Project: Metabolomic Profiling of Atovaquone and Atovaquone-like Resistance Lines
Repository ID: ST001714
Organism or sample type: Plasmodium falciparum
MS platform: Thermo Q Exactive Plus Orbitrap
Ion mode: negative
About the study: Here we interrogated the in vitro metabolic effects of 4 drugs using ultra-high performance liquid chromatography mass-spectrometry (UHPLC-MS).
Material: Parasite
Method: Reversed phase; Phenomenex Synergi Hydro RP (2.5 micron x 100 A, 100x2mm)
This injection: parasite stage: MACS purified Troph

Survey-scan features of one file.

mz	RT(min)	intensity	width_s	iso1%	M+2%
658.256	1.34	1.3e6	6	25	10
602.236	1.34	1.2e6	6	21	5
616.209	1.34	8.2e5	6	17	7
378.111	1.35	5.1e6	7	12	4
322.091	1.37	4.4e6	9	9	2
420.158	1.37	4.3e6	7	-	-
320.075	1.37	8.3e5	9	-	-
424.159	1.38	1.7e6	7	13	-
114.056	1.39	3.6e6	9	6	-
243.083	1.40	1.4e6	11	16	-
242.080	1.43	1.9e7	10	-	-
323.078	1.43	1.8e6	8	-	-
281.031	1.43	8.9e5	9	5	-
140.012	1.44	1.5e7	10	-	-
168.043	1.44	4.5e6	11	-	-
296.135	1.44	1.3e6	9	12	-
217.048	1.44	8.9e5	13	8	31
222.015	1.48	9.6e5	8	-	-
195.087	1.51	7.3e6	6	8	1
415.184	1.51	2.0e6	8	18	-
163.061	1.52	1.4e7	6	7	1
401.160	1.52	1.3e6	11	16	4
223.082	1.53	1.3e7	5	10	1
280.140	1.55	8.8e6	5	13	1
252.145	1.55	1.7e6	5	11	-
298.151	1.57	6.1e6	6	12	1
299.138	1.57	1.3e6	5	10	-
116.072	1.58	3.8e7	5	6	-
255.133	1.58	2.2e6	5	13	-
198.075	1.59	4.1e6	7	7	1
128.072	1.66	1.2e7	6	7	-
210.075	1.67	2.3e6	7	-	-
156.991	1.73	1.0e6	49	-	-
141.017	1.74	1.5e7	55	-	-
225.098	1.74	4.2e6	6	9	1
165.077	1.74	3.6e6	6	6	1
173.093	1.78	8.2e5	7	7	-
168.066	1.80	2.0e6	13	8	-
223.020	1.81	1.2e6	46	7	-
230.047	1.91	2.2e6	7	8	5
148.044	1.92	1.3e7	6	5	4
253.086	2.09	2.1e6	4	9	4
217.003	2.22	2.3e6	39	-	-
387.118	2.27	2.5e6	24	14	-
130.087	2.41	8.1e7	7	7	-
283.164	2.42	4.2e6	6	13	1
212.090	2.43	3.4e6	23	9	1
150.042	2.57	1.2e6	5	6	-
283.164	2.59	4.0e6	6	14	-
226.075	2.61	1.5e6	9	6	4
312.166	2.61	7.9e5	8	14	-
130.087	2.62	1.2e8	8	6	-
261.182	2.62	1.5e6	5	15	-
333.143	2.62	2.4e6	7	14	1
311.161	2.63	1.7e6	5	-	-
116.929	2.64	9.5e6	269	-	-
203.067	2.64	1.9e6	6	7	-
117.929	2.64	1.0e6	273	-	-
180.067	2.65	3.7e7	7	11	1
383.123	2.65	2.3e6	6	20	2
361.141	2.65	1.7e6	5	21	4
201.124	2.69	1.3e6	7	10	-
262.070	2.71	1.1e6	8	11	-
189.052	2.84	5.3e6	9	7	1
135.031	2.85	1.9e7	7	5	-
217.034	2.85	1.4e6	9	7	-
293.052	2.85	1.0e6	6	10	-
253.086	2.89	2.0e6	7	9	4
203.067	2.93	1.5e6	9	8	2
219.062	2.99	1.4e6	9	8	-
239.033	3.00	3.6e6	7	7	1
217.003	3.00	3.0e6	33	-	-
158.939	3.00	1.6e6	42	2	3
249.978	3.00	1.1e6	51	7	-
121.029	3.00	9.6e5	115	-	-
155.002	3.01	8.1e5	36	2	-
373.209	3.19	9.2e5	8	18	1
254.116	3.20	2.0e6	6	10	1
228.049	3.26	1.3e6	7	9	2
160.935	3.31	8.2e5	10	-	-
315.081	3.32	7.7e6	19	11	-
243.098	3.32	6.3e6	9	11	1
346.010	3.32	7.7e5	20	9	-
146.034	3.36	8.0e5	5	6	-
201.981	3.40	8.9e5	16	-	-
245.971	3.41	3.0e6	16	-	-
146.046	3.42	4.5e8	12	6	1
128.035	3.42	1.2e7	12	-	-
293.099	3.42	8.3e6	11	11	2
102.056	3.42	4.6e6	10	-	-
183.970	3.42	1.2e6	16	-	-
147.043	3.43	8.6e5	14	8	-
146.029	3.46	9.2e5	2	-	-
87.045	3.46	1.0e7	230	-	-
146.064	3.46	1.1e6	7	-	-
254.116	3.46	7.9e5	7	11	-
229.083	3.47	5.0e7	10	11	1
146.028	3.47	1.5e6	4	3	-
398.118	3.53	1.9e6	10	14	-
180.088	3.56	1.0e6	52	-	-
228.049	3.63	1.3e6	16	8	2
382.173	3.71	3.8e6	8	17	2
187.109	3.76	1.4e6	6	10	-
141.017	3.95	9.8e6	37	5	1
217.003	3.95	3.1e6	34	-	-
214.033	4.22	1.5e6	26	-	-
287.050	4.27	5.9e6	14	-	-
292.060	4.27	1.1e6	14	-	-
160.935	4.27	7.5e5	23	-	-
115.004	4.31	2.5e6	14	-	-
88.040	4.31	2.4e6	14	4	-
231.955	4.31	1.1e6	14	-	-
132.030	4.32	9.7e7	14	4	1
137.040	4.32	8.8e6	14	0	1
265.068	4.32	7.9e5	11	-	-
114.020	4.34	9.8e5	14	7	-
171.041	4.54	3.7e6	11	7	1
189.052	4.54	2.7e6	12	7	1
246.073	4.72	1.2e6	13	8	-
141.017	4.83	1.1e7	139	4	-
158.939	4.83	1.7e6	197	-	-
155.002	4.83	9.3e5	140	-	-
203.067	5.02	9.3e5	13	8	2
233.078	5.27	2.1e6	12	9	-
249.978	5.56	1.5e6	142	-	-
290.099	5.57	1.0e6	13	11	2
547.121	5.63	2.0e6	15	18	4
272.089	5.72	9.6e5	15	11	1
333.059	5.72	7.6e5	9	12	3
258.038	5.83	1.4e6	9	7	2
241.012	5.84	3.7e6	9	7	2
164.072	5.94	5.5e7	9	10	-
246.075	5.94	3.1e6	10	12	1
351.133	5.94	1.4e6	7	20	2
179.056	5.94	1.2e6	12	7	-
260.059	5.94	1.0e6	9	9	4
425.081	6.01	1.7e6	10	12	9
195.051	6.06	9.7e6	13	7	1
151.061	6.09	2.0e6	61	-	-
135.030	6.12	1.3e6	9	5	1
247.093	6.21	1.5e6	8	10	1
267.073	6.24	4.1e6	7	11	-
445.053	6.28	8.8e6	15	12	2
467.035	6.29	8.5e5	15	-	-
232.975	6.46	8.0e5	49	-	-
231.099	6.56	1.5e6	10	10	-
217.003	6.64	3.8e6	135	7	1
247.093	6.70	4.2e6	17	12	-
121.029	6.70	1.0e6	210	-	-
178.973	6.75	2.7e6	10	-	-
254.959	6.75	7.6e5	10	5	-
174.947	6.78	9.4e5	34	-	-
216.928	6.79	2.0e6	11	-	-
314.905	6.79	1.3e6	15	-	-
160.935	6.82	1.7e6	18	-	-
412.882	6.82	1.4e6	41	-	-
481.091	6.84	1.2e6	5	15	4
383.114	6.84	9.4e5	5	12	5
115.921	6.86	1.1e6	41	-	-
87.045	6.91	8.6e6	92	-	-
196.894	6.91	4.7e6	37	-	-
96.979	6.91	9.3e5	2	-	-
96.960	6.95	8.8e5	11	-	-
156.991	6.96	8.3e5	9	-	-
96.963	6.99	8.1e5	5	-	-
96.979	7.02	1.2e6	4	-	-
392.905	7.02	7.6e5	27	-	-
345.070	7.02	2.0e6	23	-	-
96.960	7.03	8.9e5	6	-	-
194.946	7.04	2.4e8	25	0	2
292.923	7.04	1.0e8	25	1	3
176.936	7.04	5.8e7	24	-	-
390.900	7.04	2.3e7	26	-	-
160.935	7.04	1.0e6	9	-	-
178.940	7.04	8.3e5	17	-	-
96.969	7.07	3.7e8	24	0	1
156.991	7.07	1.2e6	19	-	-
96.960	7.11	1.2e6	6	-	-
96.960	7.13	1.0e6	3	-	-
160.935	7.14	8.2e5	4	-	-
96.979	7.15	9.1e5	3	-	-
96.975	7.18	1.3e6	6	-	-
158.925	7.18	9.6e5	21	-	-
96.979	7.19	1.5e6	6	-	-
586.854	7.20	3.3e6	26	2	-
684.831	7.22	1.1e6	25	-	-
488.877	7.23	7.3e6	26	-	-
245.043	7.23	2.8e6	11	-	-
140.976	7.23	2.2e6	32	-	-
429.058	7.23	9.3e5	7	15	-
96.960	7.27	8.5e5	3	-	-
100.933	7.31	1.0e6	45	-	-
211.001	7.31	9.6e5	10	8	-
259.022	7.33	2.9e7	8	7	2
454.976	7.33	6.7e6	7	6	3
552.953	7.33	1.4e6	7	-	-
356.999	7.34	1.6e7	8	7	3
519.052	7.34	1.4e6	6	13	4
140.977	7.37	1.5e6	7	-	-
160.935	7.37	1.2e6	16	-	-
216.928	7.41	1.5e6	11	-	-
289.213	7.42	1.0e6	8	13	-
174.947	7.42	7.8e5	12	-	-
423.092	7.43	1.1e6	6	12	3
130.944	7.45	1.5e6	50	-	-
115.921	7.45	1.2e6	24	-	-
140.986	7.46	1.7e6	12	3	4
217.003	7.46	1.5e6	11	7	2
310.202	7.46	1.1e6	4	16	-
325.115	7.47	1.8e6	7	13	-
122.976	7.47	1.0e6	9	-	-
141.017	7.48	7.1e6	8	5	1
178.973	7.48	2.1e6	11	-	-
103.040	7.48	1.5e6	4	5	-
321.231	7.49	1.2e6	3	17	30
265.169	7.49	7.9e5	4	11	32
119.035	7.49	7.5e5	8	5	-
304.115	7.50	1.7e6	5	13	1
289.033	7.51	3.2e6	7	7	2
387.010	7.51	9.6e5	6	7	4
134.895	7.53	8.6e6	5	-	-
132.946	7.53	6.2e6	9	-	-
136.892	7.53	3.0e6	4	-	-
154.928	7.53	1.2e6	11	-	-
135.895	7.53	1.0e6	5	7	38
214.113	7.53	8.1e5	8	10	71
197.808	7.54	6.7e6	5	2	47
195.811	7.54	5.5e6	5	2	-
229.012	7.54	4.9e6	5	5	1
134.943	7.54	2.2e6	9	-	-
326.989	7.54	1.2e6	5	5	2
236.799	7.55	8.0e5	7	-	-
234.802	7.55	7.9e5	7	-	-
200.098	7.60	7.4e6	24	9	67
204.092	7.60	8.4e5	24	10	-
268.983	7.66	1.1e6	8	4	2
260.154	7.67	1.3e6	14	14	-
343.020	7.67	9.0e5	6	6	3
171.006	7.68	2.0e7	9	0	1
146.046	7.68	1.3e7	5	0	1
147.049	7.68	7.7e5	5	2	-
256.160	7.69	1.2e7	14	13	65
89.024	7.77	7.7e7	11	0	1
125.001	7.77	2.9e6	8	4	37
90.027	7.77	2.5e6	11	-	-
233.078	7.80	3.7e6	6	9	1
157.025	7.81	1.9e6	5	6	1
119.035	7.81	1.2e6	7	5	-
203.067	7.83	1.8e6	6	7	-
155.002	7.87	1.9e6	18	3	4
399.083	7.88	1.5e6	4	9	2
92.928	7.88	1.0e6	28	-	-
199.038	7.89	2.6e7	5	5	1
229.012	7.89	3.4e6	17	6	-
137.023	7.89	1.4e6	7	4	-
297.014	7.89	1.3e6	5	5	-
146.983	7.89	8.2e5	27	-	-
144.030	7.93	4.1e6	6	6	1
126.020	7.93	1.4e6	6	4	15
164.012	7.94	3.3e6	6	6	36
115.021	7.94	7.7e5	11	3	-
128.035	7.96	6.9e7	7	6	1
226.012	7.97	8.4e5	5	7	-
185.994	7.97	8.2e5	7	5	33
110.985	8.04	2.3e6	7	1	-
211.001	8.05	1.2e6	8	6	-
334.033	8.07	2.8e6	7	12	-
203.083	8.08	4.9e6	6	12	-
321.231	8.08	7.6e5	21	17	32
184.002	8.11	3.1e6	10	3	1
249.055	8.13	1.1e6	6	7	5
171.027	8.16	1.2e6	31	-	-
116.972	8.17	1.1e6	28	-	-
178.973	8.20	1.2e6	22	-	-
259.022	8.20	1.1e6	15	-	-
223.020	8.28	1.1e6	18	7	-
247.093	8.29	4.8e6	6	10	1
328.058	8.39	3.6e6	11	-	-
404.053	8.39	1.5e6	10	-	-
217.083	8.40	1.8e6	7	9	-
306.076	8.42	7.4e7	8	11	4
613.161	8.42	4.3e6	7	20	6
103.040	8.52	5.6e6	44	5	-
160.061	8.54	1.2e6	7	6	-
116.972	8.59	8.3e5	16	-	-
194.095	8.60	1.7e6	40	-	-
127.001	8.61	1.9e6	18	-	-
185.043	8.63	1.7e6	18	6	-
223.020	8.64	1.5e6	17	7	-
188.018	8.74	8.3e5	14	-	-
146.966	8.79	8.4e6	8	0	1
124.984	8.79	4.2e6	7	-	-
161.914	8.82	1.4e6	9	-	-
143.991	8.83	2.8e6	12	2	1
181.027	8.90	7.7e5	6	5	-
308.125	8.91	1.2e6	8	15	-
130.051	8.93	2.8e6	7	5	-
155.010	8.95	1.6e6	7	5	-
168.991	8.99	1.5e6	18	-	-
141.017	9.08	2.4e7	33	5	-
218.140	9.08	4.1e6	51	12	-
127.001	9.08	2.0e6	29	4	-
185.043	9.08	1.9e6	28	-	-
223.020	9.08	1.6e6	28	-	-
194.095	9.08	1.4e6	27	10	34
151.061	9.08	1.3e6	100	-	-
178.973	9.08	1.0e6	28	-	-
103.040	9.09	6.6e6	39	-	-
116.929	9.09	3.0e6	29	-	-
299.006	9.09	8.6e5	30	-	-
100.934	9.09	8.2e5	28	-	-
115.040	9.15	7.8e5	12	7	-
87.009	9.24	1.0e7	11	4	1
249.055	9.25	2.8e6	8	9	6
169.012	9.25	2.8e6	12	6	-
115.921	9.25	1.1e6	31	-	-
197.007	9.25	9.8e5	7	6	-
662.102	9.40	1.8e7	10	25	4
662.603	9.40	2.2e6	9	8	-
540.053	9.40	1.4e6	9	16	4
158.119	9.50	1.5e6	48	8	-
185.043	9.50	1.3e6	72	6	1
145.051	10.04	1.2e6	9	7	-
323.029	10.22	4.2e6	9	10	2
214.182	10.32	1.4e7	41	13	-
296.185	10.32	1.5e6	41	15	-
245.114	10.35	8.6e5	9	12	2
223.020	10.45	1.2e6	70	7	-
362.051	10.52	1.7e6	6	12	1
347.040	10.53	7.5e6	6	11	1
117.056	10.61	1.4e6	5	5	-
317.058	10.63	1.6e7	6	9	4
261.038	10.63	5.8e6	5	6	2
483.185	10.63	4.0e6	6	20	3
259.023	10.63	1.8e6	5	7	-
339.040	10.63	1.6e6	6	9	4
248.033	10.63	1.6e6	5	9	-
116.929	10.64	3.3e6	62	-	-
130.944	10.64	2.0e6	23	-	-
115.921	10.64	2.0e6	23	12	20
158.025	10.64	1.7e6	5	-	-
160.936	10.66	1.1e6	51	-	-
217.003	10.67	1.5e7	14	7	1
234.976	10.67	2.6e6	13	-	-
236.971	10.69	9.8e5	13	6	14
299.006	10.70	1.9e6	14	-	-
202.988	10.70	1.5e6	13	6	-
257.028	10.90	1.1e6	5	9	1
117.019	10.91	3.6e7	7	5	-
199.023	10.91	1.7e6	7	-	-
296.185	11.05	1.1e6	30	15	-
214.181	11.06	1.3e7	28	13	-
372.142	11.07	1.3e6	7	18	2
346.056	11.11	2.9e6	7	11	1
129.056	11.15	1.1e6	7	6	-
122.025	11.18	1.1e6	6	6	-
159.066	11.26	1.9e6	6	8	1
233.103	11.47	8.9e5	45	-	-
488.237	11.60	1.7e6	7	20	2
121.030	11.65	1.7e6	12	8	-
261.073	11.79	1.0e6	7	-	-
131.035	11.80	1.8e6	8	5	-
169.048	11.81	4.5e6	54	7	1
245.034	11.81	1.3e6	59	-	-
197.080	11.82	8.9e5	50	-	-
246.171	11.89	1.3e6	44	-	-
474.236	11.91	9.9e5	6	22	3
332.147	11.92	1.2e6	7	14	-
275.089	11.97	1.5e6	8	10	-
132.030	11.98	7.2e6	7	4	1
147.030	11.98	9.8e5	11	-	-
175.036	11.99	3.4e7	7	5	1
351.080	11.99	1.3e6	5	10	2
257.039	11.99	1.2e6	9	-	-
373.062	11.99	7.6e5	6	11	-
218.140	12.09	5.5e6	54	-	-
158.119	12.09	9.9e5	50	8	-
261.073	12.11	7.7e5	11	11	-
172.098	12.18	1.2e6	44	10	-
247.057	12.20	3.5e6	6	9	1
138.056	12.23	2.2e6	7	10	-
133.014	12.26	1.2e8	8	4	1
115.004	12.26	1.7e7	8	4	1
275.022	12.26	3.5e6	6	9	2
289.018	12.26	2.2e6	6	9	2
215.017	12.26	2.1e6	9	6	2
274.025	12.26	9.3e5	5	-	-
147.030	12.34	1.6e6	6	6	1
145.051	12.35	1.3e6	8	6	-
200.166	12.42	1.1e6	17	12	-
187.061	12.46	1.3e6	9	8	-
528.268	12.47	3.5e6	8	24	4
233.103	12.59	1.0e6	9	12	-
261.073	12.65	1.6e7	6	10	1
275.088	12.65	3.4e6	6	11	1
231.062	12.68	2.7e6	6	9	1
188.056	12.68	2.3e6	6	8	-
245.078	12.68	2.2e6	6	10	1
215.185	12.73	1.0e6	34	-	-
117.056	12.73	9.8e5	16	6	-
